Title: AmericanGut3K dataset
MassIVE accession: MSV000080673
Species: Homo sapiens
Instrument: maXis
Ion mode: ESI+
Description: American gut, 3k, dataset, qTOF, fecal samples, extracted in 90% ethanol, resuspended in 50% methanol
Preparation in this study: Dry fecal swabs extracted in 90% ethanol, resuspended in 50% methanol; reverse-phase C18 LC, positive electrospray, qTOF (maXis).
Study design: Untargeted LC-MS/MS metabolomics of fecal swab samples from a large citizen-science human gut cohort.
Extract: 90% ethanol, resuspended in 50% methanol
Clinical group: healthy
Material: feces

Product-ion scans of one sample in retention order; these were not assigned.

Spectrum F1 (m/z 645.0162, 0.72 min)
206.991, 33.3
260.805, 66.6
448.511, 100.0
475.089, 37.2
532.034, 49.0
551.659, 33.3
560.928, 49.0
564.778, 56.9
621.169, 39.2

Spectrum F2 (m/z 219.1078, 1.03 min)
90.054, 8.3
141.067, 9.5
151.027, 12.7
160.004, 9.1
172.984, 12.3
184.098, 9.5
192.891, 8.7
194.941, 17.0
202.022, 10.7
212.956, 9.9
216.956, 12.7
217.106, 100.0

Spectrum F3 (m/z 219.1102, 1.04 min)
95.083, 15.7
150.947, 17.0
171.923, 12.6
177.017, 17.0
178.943, 15.7
190.961, 17.6
217.104, 70.4
219.110, 100.0

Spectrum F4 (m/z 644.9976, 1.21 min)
282.921, 34.6
315.952, 36.4
437.974, 49.1
482.396, 87.3
501.736, 100.0
506.694, 38.2
530.372, 47.3
552.769, 30.9
582.822, 45.5
618.811, 50.9
623.025, 63.7
628.832, 45.5

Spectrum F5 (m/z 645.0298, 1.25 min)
422.728, 44.7
456.510, 100.0
499.752, 44.7
507.979, 52.6
551.222, 65.8
555.333, 63.1
580.818, 50.0

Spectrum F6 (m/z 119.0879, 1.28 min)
78.932, 91.4
92.961, 100.0
119.090, 74.3

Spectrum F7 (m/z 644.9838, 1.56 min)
327.893, 40.0
369.053, 100.0
400.023, 70.0
553.213, 50.0
558.255, 45.0
599.747, 50.0
604.756, 42.5
622.007, 52.5
636.674, 50.0
637.095, 42.5

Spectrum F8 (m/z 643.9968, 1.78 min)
151.975, 27.4
236.914, 25.8
269.190, 43.6
396.452, 41.9
411.816, 35.5
430.821, 41.9
481.943, 30.6
496.913, 41.9
548.599, 40.3
576.912, 41.9
579.165, 37.1
602.031, 46.8
604.011, 32.3
641.000, 100.0
641.765, 30.6

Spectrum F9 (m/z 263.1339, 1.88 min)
132.098, 6.0
138.987, 5.0
147.064, 5.6
168.920, 4.8
240.867, 4.6
247.243, 5.0
261.132, 100.0
263.138, 17.9

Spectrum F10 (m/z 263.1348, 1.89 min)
98.975, 3.0
101.999, 3.0
145.909, 2.6
149.037, 3.6
149.936, 4.0
165.089, 4.2
176.894, 6.8
186.924, 2.6
198.962, 4.0
205.078, 4.0
213.041, 4.6
215.091, 3.6
218.156, 4.0
231.026, 3.3
240.764, 3.3
261.130, 100.0
263.137, 31.4

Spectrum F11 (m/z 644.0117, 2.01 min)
196.056, 6.3
260.970, 5.4
308.722, 10.2
317.702, 8.1
319.090, 9.9
398.958, 6.0
406.241, 5.7
489.526, 5.7
491.434, 6.0
514.275, 9.3
528.755, 6.0
532.242, 8.7
541.091, 7.8
542.903, 7.8
552.725, 6.3
594.839, 7.8
602.029, 15.9
603.035, 11.4
617.403, 10.8
623.029, 6.6
640.993, 8.4
644.016, 100.0

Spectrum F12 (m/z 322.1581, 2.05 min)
129.066, 9.1
165.054, 6.9
177.050, 10.0
185.011, 7.8
185.934, 10.8
201.051, 12.1
214.016, 11.3
216.059, 8.7
216.967, 13.9
243.126, 7.8
244.041, 17.7
277.083, 7.8
279.136, 9.1
299.019, 15.2
302.160, 13.4
303.141, 100.0
304.143, 20.8
322.157, 33.8
